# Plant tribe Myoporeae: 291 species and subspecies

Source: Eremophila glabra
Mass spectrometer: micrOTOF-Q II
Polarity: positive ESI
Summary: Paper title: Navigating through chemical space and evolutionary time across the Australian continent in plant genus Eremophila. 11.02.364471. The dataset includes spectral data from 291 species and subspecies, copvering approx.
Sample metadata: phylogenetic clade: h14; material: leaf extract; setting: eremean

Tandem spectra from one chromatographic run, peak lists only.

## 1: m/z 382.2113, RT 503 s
x <- c(83.085, 197.102, 199.110, 215.073, 227.067, 228.069, 229.088, 241.084, 242.090, 243.102, 244.104, 247.096, 255.103, 259.098, 260.097, 293.164, 311.162, 312.168, 329.176, 330.177, 331.183, 347.178)
int <- c(40, 44, 36, 37, 176, 74, 50, 265, 43, 855, 139, 55, 54, 285, 43, 50, 432, 104, 999, 270, 32, 42)

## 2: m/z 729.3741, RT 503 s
x <- c(181.050, 201.140, 243.095, 243.142, 259.079, 311.162, 312.159, 329.177, 330.173, 331.196, 347.185, 348.187, 349.191, 365.196, 366.192, 512.305, 513.249, 514.596)
int <- c(36, 31, 89, 47, 30, 157, 34, 665, 185, 91, 999, 198, 36, 95, 48, 42, 37, 42)

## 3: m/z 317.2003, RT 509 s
x <- c(81.070, 95.086, 99.059, 121.028, 159.081, 171.080, 173.096, 183.076, 185.093, 195.085, 197.090, 211.120, 213.121, 225.126, 239.032, 261.144, 271.064, 272.061, 282.203, 285.056, 302.040, 303.048)
int <- c(72, 234, 63, 73, 72, 134, 266, 92, 142, 86, 101, 102, 172, 273, 124, 86, 66, 106, 81, 89, 999, 201)

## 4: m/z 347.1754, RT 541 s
x <- c(107.085, 171.077, 183.082, 197.098, 199.072, 211.075, 217.079, 229.088, 230.092, 243.100, 244.113, 247.099, 248.104, 256.099, 256.144, 261.112, 287.124, 293.155, 311.162, 312.167, 329.177, 330.187)
int <- c(124, 136, 211, 113, 132, 273, 137, 999, 319, 257, 125, 371, 317, 110, 195, 114, 170, 144, 187, 129, 332, 166)

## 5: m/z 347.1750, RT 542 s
x <- c(171.078, 183.079, 199.077, 201.092, 211.074, 215.071, 217.090, 229.085, 230.089, 239.108, 247.095, 248.106, 255.097, 256.103, 257.115, 261.113, 269.117, 273.111, 287.127, 293.148, 311.162, 329.179)
int <- c(137, 142, 197, 154, 184, 193, 88, 999, 315, 276, 184, 411, 108, 128, 150, 94, 130, 131, 393, 108, 357, 410)

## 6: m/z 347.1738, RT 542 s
x <- c(183.081, 185.093, 199.076, 211.074, 211.104, 215.067, 217.086, 229.087, 230.090, 239.105, 243.105, 247.107, 248.106, 255.102, 257.122, 261.104, 273.108, 287.127, 288.133, 293.156, 311.167, 329.173)
int <- c(269, 131, 138, 175, 122, 136, 249, 999, 415, 205, 136, 205, 671, 124, 125, 163, 127, 457, 152, 124, 413, 447)

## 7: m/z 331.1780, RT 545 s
x <- c(69.071, 109.102, 131.086, 145.065, 157.064, 159.080, 160.083, 171.080, 177.051, 185.096, 189.056, 191.070, 199.111, 201.054, 203.071, 213.127, 215.073, 225.091, 229.088, 239.104, 243.099, 257.118)
int <- c(234, 303, 195, 735, 281, 999, 179, 496, 215, 276, 384, 218, 204, 431, 638, 614, 431, 216, 253, 800, 322, 688)

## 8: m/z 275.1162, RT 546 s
x <- c(128.059, 157.064, 158.075, 171.079, 172.081, 181.065, 183.073, 183.109, 184.089, 185.094, 185.127, 197.058, 197.087, 198.106, 201.050, 211.110, 212.117, 213.128, 215.071, 239.108, 240.107, 257.118)
int <- c(79, 234, 160, 999, 159, 80, 114, 99, 156, 168, 135, 135, 87, 131, 142, 242, 102, 450, 314, 501, 113, 131)

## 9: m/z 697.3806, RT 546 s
x <- c(109.103, 123.115, 189.053, 201.057, 203.071, 204.073, 215.070, 217.083, 243.104, 245.122, 257.120, 258.118, 269.191, 275.128, 276.130, 285.180, 313.180, 314.181, 331.191, 331.288, 332.196, 347.185)
int <- c(26, 44, 42, 24, 183, 20, 21, 43, 44, 21, 128, 21, 23, 226, 44, 26, 330, 56, 999, 31, 203, 33)

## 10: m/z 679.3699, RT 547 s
x <- c(109.099, 123.119, 189.058, 203.069, 213.124, 217.085, 231.102, 243.105, 245.117, 257.119, 275.128, 276.129, 285.149, 313.180, 314.186, 331.190, 332.193, 333.197)
int <- c(27, 24, 35, 107, 21, 22, 23, 25, 21, 113, 843, 137, 25, 474, 105, 999, 238, 27)

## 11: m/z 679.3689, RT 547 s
x <- c(123.116, 189.052, 203.071, 204.072, 215.070, 217.086, 245.117, 257.120, 258.128, 275.128, 275.234, 276.129, 313.179, 314.184, 331.190, 332.193, 333.187)
int <- c(31, 41, 133, 35, 39, 23, 21, 112, 22, 960, 25, 161, 512, 130, 999, 233, 23)

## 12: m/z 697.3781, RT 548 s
x <- c(109.100, 123.117, 189.056, 191.065, 201.050, 203.071, 204.073, 213.126, 215.073, 217.085, 243.103, 257.117, 258.117, 261.116, 275.129, 276.129, 301.180, 313.178, 314.186, 331.191, 332.193, 333.194)
int <- c(29, 45, 73, 22, 30, 167, 26, 23, 25, 31, 32, 123, 23, 33, 320, 50, 30, 339, 78, 999, 247, 30)
